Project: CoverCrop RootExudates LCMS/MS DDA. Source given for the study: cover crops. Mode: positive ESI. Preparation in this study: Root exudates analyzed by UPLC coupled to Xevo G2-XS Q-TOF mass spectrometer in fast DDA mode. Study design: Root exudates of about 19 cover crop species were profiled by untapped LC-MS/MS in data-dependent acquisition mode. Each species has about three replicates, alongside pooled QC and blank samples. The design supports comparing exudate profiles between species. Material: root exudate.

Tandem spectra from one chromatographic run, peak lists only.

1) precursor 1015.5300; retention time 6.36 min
406.3516|14
423.3637|40
495.3586|49
513.3643|100
514.3559|14
514.3696|37
581.3879|20
581.4081|13
658.0291|14
1015.5349|20

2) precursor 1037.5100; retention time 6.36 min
260.9343|2
300.1721|3
666.1444|3
694.2970|3
817.4818|3
886.2977|2
993.5075|9
1014.4984|4
1016.4543|4
1037.5067|100

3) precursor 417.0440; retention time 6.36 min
149.0229|36
149.0315|27
171.0043|61
179.1499|30
211.0008|26
229.0459|100
251.0287|29
308.1219|32
321.1278|29
359.0134|38

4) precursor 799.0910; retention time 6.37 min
149.0256|7
207.0664|100
208.0718|14
427.0105|17
575.0366|6
633.0662|8
634.0760|5
781.0850|31
782.0754|6
799.0998|60

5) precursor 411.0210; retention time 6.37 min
114.0922|34
149.0269|100
204.9787|25
207.0685|35
283.1242|35
307.2767|17
311.2336|16
352.9867|20
353.0013|52
365.0453|19

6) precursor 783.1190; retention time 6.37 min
207.0727|17
275.8973|8
410.1653|7
411.0431|42
412.0505|6
503.2117|5
559.0598|6
597.0804|5
724.4136|5
783.1192|100

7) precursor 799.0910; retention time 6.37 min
149.0252|9
207.0655|100
208.0700|8
427.0128|20
429.0157|6
575.0221|11
633.0646|17
781.0813|33
782.0887|18
799.0965|85

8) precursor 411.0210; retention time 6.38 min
149.0126|21
149.0253|100
204.9883|28
207.0724|36
227.1750|25
246.2400|25
266.2188|23
291.0872|24
352.9968|62
353.0058|24

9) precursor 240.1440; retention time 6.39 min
143.0866|10
170.0950|10
171.1070|12
184.1142|15
196.1132|21
198.1267|13
210.1279|100
211.1423|31
224.1415|72
225.1504|62

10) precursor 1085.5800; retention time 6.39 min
145.0499|71
405.3504|21
423.3635|100
567.4047|49
599.3981|22
617.4004|24
729.4675|20
747.4843|21
761.4601|36
1085.5829|21

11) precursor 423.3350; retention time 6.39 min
109.0992|100
121.1015|53
149.1368|62
173.1431|56
196.1825|54
203.1807|86
215.1855|52
242.2113|49
259.2539|46
306.2463|61

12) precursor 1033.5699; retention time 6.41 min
451.2439|8
576.8366|6
630.2440|11
634.2900|6
828.9285|12
839.2495|7
941.2383|12
955.4311|11
987.4971|6
1033.5743|100
